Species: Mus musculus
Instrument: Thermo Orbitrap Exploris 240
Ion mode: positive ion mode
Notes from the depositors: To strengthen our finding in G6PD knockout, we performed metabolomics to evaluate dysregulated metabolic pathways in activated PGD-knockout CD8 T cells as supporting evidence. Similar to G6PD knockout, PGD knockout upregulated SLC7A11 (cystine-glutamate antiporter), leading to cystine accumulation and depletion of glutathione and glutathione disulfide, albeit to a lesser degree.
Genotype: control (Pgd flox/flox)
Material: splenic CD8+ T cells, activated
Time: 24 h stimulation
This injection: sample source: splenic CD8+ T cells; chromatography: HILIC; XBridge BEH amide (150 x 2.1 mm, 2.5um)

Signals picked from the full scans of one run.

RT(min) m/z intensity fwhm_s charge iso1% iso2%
4.87 157.136 3.8e4 12 - - -
4.89 178.159 6.9e5 20 - - -
4.92 127.050 1.1e5 25 - - -
4.92 520.332 8.3e4 22 1 23 -
4.97 227.658 1.9e5 6 - - -
5.07 188.128 5.0e5 36 1 6 -
5.07 267.145 3.7e5 34 1 10 -
5.10 564.358 5.1e4 23 1 25 -
5.27 202.078 6.0e5 16 - - -
5.27 170.076 3.9e4 22 - - -
5.37 714.029 4.8e4 110 - - -
5.48 718.022 1.1e5 128 - - -
5.48 720.019 9.0e4 126 - - -
5.51 202.078 6.1e5 12 - - -
5.53 716.026 9.1e4 120 - - -
5.55 170.085 4.3e4 58 - - -
5.57 152.071 7.3e5 31 - - -
5.57 715.047 6.5e4 26 - - -
5.57 711.052 5.8e4 43 - - -
5.57 170.086 4.4e4 60 - - -
5.62 722.016 4.9e4 128 - - -
5.66 152.071 7.6e5 5 1 6 -
5.66 178.159 7.2e5 44 - - -
5.68 703.576 5.6e5 35 1 45 12
5.68 167.093 4.1e5 8 - - -
5.68 701.560 1.4e5 29 1 42 -
5.68 137.046 5.3e4 44 - - -
5.70 715.048 7.4e4 13 - - -
5.72 211.199 7.9e4 19 - - -
5.72 125.107 6.8e4 26 - - -
5.74 178.159 7.1e5 15 - - -
5.74 170.077 5.2e4 39 - - -
5.77 171.085 4.4e5 29 - - -
5.77 251.077 1.1e5 45 1 9 -
5.79 152.071 6.9e5 12 - - -
5.79 202.078 6.1e5 8 - - -
5.83 170.077 4.5e4 9 - - -
5.85 136.112 4.7e5 76 - - -
5.85 713.034 6.7e4 31 - - -
5.87 711.038 4.2e4 20 - - -
5.89 179.041 5.0e5 28 - - -
5.89 675.544 3.8e4 33 - - -
5.94 152.071 6.2e5 11 - - -
5.96 208.154 6.9e4 46 - - -
5.96 717.044 6.1e4 24 - - -
6.00 178.159 7.2e5 9 - - -
6.02 130.159 6.1e5 31 - - -
6.06 202.078 6.2e5 10 - - -
6.06 179.041 5.8e5 9 - - -
6.13 711.038 6.4e4 16 - - -
6.15 177.044 6.8e5 37 - - -
6.15 202.078 6.2e5 20 - - -
6.15 136.112 5.0e5 11 - - -
6.41 178.159 7.3e5 21 - - -
6.41 136.112 5.1e5 16 - - -
6.45 183.149 2.3e5 17 1 7 -
6.49 202.078 6.1e5 10 - - -
6.52 178.159 7.2e5 9 - - -
6.52 136.112 5.1e5 24 - - -
6.54 181.038 3.2e5 38 - - -
6.54 151.096 3.0e5 9 - - -
6.58 713.108 4.9e4 71 - - -
6.58 711.111 3.9e4 46 - - -
6.62 178.159 7.3e5 8 - - -
6.64 227.657 1.9e5 5 - - -
6.64 715.031 7.7e4 35 - - -
6.64 227.661 7.0e4 5 - - -
6.66 711.038 8.0e4 33 - - -
6.68 202.078 6.3e5 7 - - -
6.70 181.038 4.1e5 7 - - -
6.70 151.096 3.2e5 7 - - -
6.70 186.185 5.8e4 18 - - -
6.72 175.086 5.8e4 19 - - -
6.72 289.100 3.7e4 8 - - -
6.76 782.570 4.9e4 7 1 46 -
6.76 810.602 4.6e4 8 1 50 -
6.78 123.092 1.1e5 27 - - -
6.78 225.034 5.9e4 18 - - -
6.78 170.154 5.3e4 17 - - -
6.78 260.071 5.1e4 14 - - -
6.78 784.587 3.8e4 5 1 44 -
6.80 760.586 1.2e5 7 1 54 -
6.80 224.095 6.7e4 15 - - -
6.80 732.555 5.1e4 6 1 45 -
6.80 734.571 4.8e4 5 - - -
6.80 758.570 4.7e4 6 1 50 -
6.80 786.601 3.7e4 7 1 50 -
6.82 189.058 5.3e5 8 1 5 3
6.82 218.092 1.1e5 9 - - -
6.82 717.043 9.4e4 28 - - -
6.82 165.021 9.3e4 11 - - -
6.82 191.073 6.2e4 13 - - -
6.82 836.545 5.2e4 8 1 53 -
6.83 309.126 6.8e4 6 1 33 -
6.83 814.561 3.7e4 8 - - -
6.83 812.545 3.6e4 9 - - -
6.85 510.356 5.4e5 4 1 25 -
6.85 307.111 4.5e5 5 1 15 -
6.85 162.058 4.3e5 8 - - -
6.85 544.340 2.9e5 5 1 29 -
